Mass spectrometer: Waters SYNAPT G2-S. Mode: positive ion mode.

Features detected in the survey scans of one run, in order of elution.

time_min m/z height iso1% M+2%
4.34 852.125 1.0e2 - -
4.34 414.519 8.2e1 - -
4.35 280.092 4.0e2 - -
4.35 170.127 3.8e2 - -
4.35 154.974 1.6e2 - -
4.35 427.064 1.2e2 - -
4.36 781.590 1.7e2 - -
4.37 102.965 3.0e2 - -
4.37 142.032 1.7e2 - -
4.37 384.560 1.7e2 - -
4.37 786.062 1.4e2 - -
4.40 781.091 4.2e2 - -
4.40 338.959 2.7e2 - -
4.40 219.050 1.8e2 - -
4.40 768.596 1.3e2 - -
4.40 116.983 1.2e2 - -
4.41 177.123 3.2e2 - -
4.41 187.139 2.4e2 - -
4.41 158.993 1.0e2 - -
4.42 171.144 4.0e2 - -
4.42 445.537 1.4e2 - -
4.42 170.094 1.2e2 - -
4.43 111.090 3.5e2 - -
4.45 99.977 1.2e2 - -
4.46 132.101 1.6e2 - -
4.46 562.584 1.3e2 - -
4.47 101.005 1.2e2 - -
4.50 122.057 1.0e2 - -
4.51 125.023 2.4e2 - -
4.51 405.557 1.9e2 - -
4.51 157.970 1.3e2 - -
4.51 136.073 9.8e1 - -
4.51 102.966 1.7e2 - -
4.55 161.092 2.6e2 - -
4.55 219.052 1.2e2 - -
4.56 426.564 4.3e2 57 -
4.61 210.107 2.1e2 - -
4.62 111.089 3.4e2 - -
4.62 99.976 2.4e2 - -
4.62 781.596 1.5e2 - -
4.63 170.091 1.7e2 - -
4.64 170.125 2.2e2 - -
4.64 688.144 1.9e2 57 -
4.64 152.052 1.3e2 - -
4.65 240.980 3.5e2 - -
4.65 460.573 3.0e2 - -
4.65 211.139 1.2e2 - -
4.66 688.132 3.6e2 31 -
4.66 384.560 2.6e2 - -
4.66 157.972 1.2e2 - -
4.67 261.120 2.6e2 - -
4.67 129.099 1.4e2 - -
4.69 463.539 2.8e2 - -
4.69 126.019 2.4e2 - -
4.69 461.091 1.0e2 - -
4.70 296.947 1.4e2 - -
4.71 429.027 2.6e2 - -
4.71 434.573 2.6e2 - -
4.71 262.976 7.6e1 - -
4.72 150.111 2.5e2 - -
4.73 102.967 1.6e2 - -
4.73 413.254 1.3e2 - -
4.74 464.036 1.9e2 - -
4.74 130.929 1.5e2 - -
4.74 142.031 1.4e2 - -
4.74 195.116 1.3e2 - -
4.75 553.585 3.1e2 56 -
4.75 157.039 3.1e2 - -
4.75 482.508 1.6e2 - -
4.75 430.030 1.1e2 - -
4.76 136.929 2.4e2 - -
4.76 802.112 2.2e2 - -
4.76 452.578 1.1e2 - -
4.77 769.104 3.2e2 - -
4.77 444.560 2.3e2 - -
4.77 455.552 2.2e2 - -
4.77 99.042 1.6e2 - -
4.77 154.929 8.2e1 - -
4.79 359.153 3.7e2 - -
4.79 338.960 1.3e2 - -
4.82 803.116 9.4e1 - -
4.82 170.125 3.7e2 - -
4.82 172.939 3.1e2 - -
4.82 461.101 2.5e2 - -
4.82 206.134 2.2e2 - -
4.82 888.116 1.6e2 - -
4.82 599.182 1.5e2 - -
4.82 301.068 1.1e2 - -
4.83 159.055 2.6e2 - -
4.83 553.579 2.4e2 - -
4.84 197.124 3.3e2 - -
4.84 767.089 3.2e2 - -
4.84 385.057 1.4e2 - -
4.84 139.120 1.4e2 - -
4.85 214.948 4.1e2 - -
4.86 867.137 4.0e2 - -
4.87 359.156 2.9e2 - -
4.87 767.593 2.2e2 - -
4.87 125.023 1.5e2 - -
4.87 198.971 1.1e2 - -
4.87 170.092 1.0e2 - -
4.88 158.992 1.4e2 - -
4.89 341.084 2.0e2 - -
4.90 866.146 3.2e2 67 -
4.90 496.582 1.3e2 - -
4.90 199.175 7.7e1 - -
4.91 257.087 2.9e2 - -
4.91 410.020 1.5e2 - -
4.91 450.008 1.1e2 - -
4.91 130.930 1.1e2 - -
4.92 738.118 1.4e2 - -
4.92 83.997 1.3e2 - -
4.93 460.576 3.7e2 - -
4.93 922.156 1.6e2 - -
4.93 868.139 1.3e2 - -
4.93 104.990 8.0e1 - -
4.94 210.105 9.5e1 - -
4.95 802.109 1.4e2 - -
4.95 132.100 1.1e2 - -
4.95 168.043 9.2e1 - -
4.95 257.960 8.1e1 - -
4.96 102.965 3.2e2 - -
4.96 228.114 2.0e2 - -
4.96 206.135 2.0e2 - -
4.96 152.053 1.4e2 - -
4.96 920.138 1.2e2 - -
4.97 261.122 1.3e2 - -
4.98 217.100 2.8e2 - -
4.98 476.589 1.2e2 - -
4.99 488.589 2.8e2 - -
4.99 197.124 2.2e2 - -
4.99 410.015 2.0e2 - -
4.99 452.575 9.8e1 - -
4.99 129.099 7.5e1 - -
5.02 507.566 1.8e2 - -
5.03 99.977 2.7e2 - -
5.03 125.105 1.1e2 - -
5.03 461.581 8.5e1 - -
5.04 446.577 2.4e2 - -
5.04 161.092 2.1e2 - -
5.05 158.010 1.8e2 - -
5.07 101.006 1.4e2 - -
5.09 281.092 2.1e2 - -
5.09 261.125 1.7e2 - -
5.09 157.971 1.6e2 - -
5.09 199.173 9.7e1 - -
5.11 128.950 3.0e2 - -
5.11 254.939 1.2e2 - -
5.11 104.990 1.0e2 - -
5.12 152.067 1.1e2 - -
5.13 439.568 2.2e2 - -
5.13 142.031 1.4e2 - -
5.14 878.132 2.4e2 - -
5.14 767.101 1.2e2 - -
5.15 433.571 3.5e2 - -
5.15 403.528 1.1e2 - -
5.15 257.960 1.0e2 - -
5.16 452.576 4.0e2 - -
5.16 102.966 2.4e2 - -
5.16 198.971 1.8e2 - -
5.17 126.018 2.4e2 - -
5.17 183.037 1.5e2 - -
5.18 848.122 1.7e2 - -
5.19 99.977 1.8e2 - -
5.20 172.940 2.8e2 - -
5.20 848.129 1.7e2 - -
5.20 434.072 1.4e2 - -
5.20 866.124 9.5e1 - -
5.24 111.089 4.0e2 - -
5.24 101.006 1.4e2 - -
5.25 341.086 3.1e2 - -
5.25 480.557 2.3e2 - -
5.25 158.007 1.8e2 - -
5.25 228.114 1.6e2 - -
5.25 462.578 1.3e2 - -
5.25 770.104 1.2e2 - -
5.26 240.980 4.1e2 - -
5.26 155.066 2.0e2 - -
5.27 161.092 2.1e2 - -
5.27 157.039 2.0e2 - -
5.27 125.023 1.7e2 - -
5.27 84.993 1.6e2 - -
5.27 198.156 1.2e2 - -
5.27 152.054 1.1e2 - -
5.27 113.948 1.1e2 - -
5.27 175.049 9.7e1 - -
5.28 452.578 2.5e2 - -
5.28 462.092 1.7e2 - -
5.28 133.083 1.4e2 - -
5.28 129.098 1.1e2 - -
5.29 171.145 3.3e2 - -
5.29 157.970 2.2e2 - -
5.29 177.124 1.4e2 - -
5.29 410.016 1.1e2 - -
5.30 769.100 2.5e2 - -
5.30 197.124 2.0e2 - -
5.32 142.032 1.9e2 - -
5.32 130.930 1.5e2 - -
5.32 217.100 2.2e2 - -
5.32 338.957 1.7e2 - -
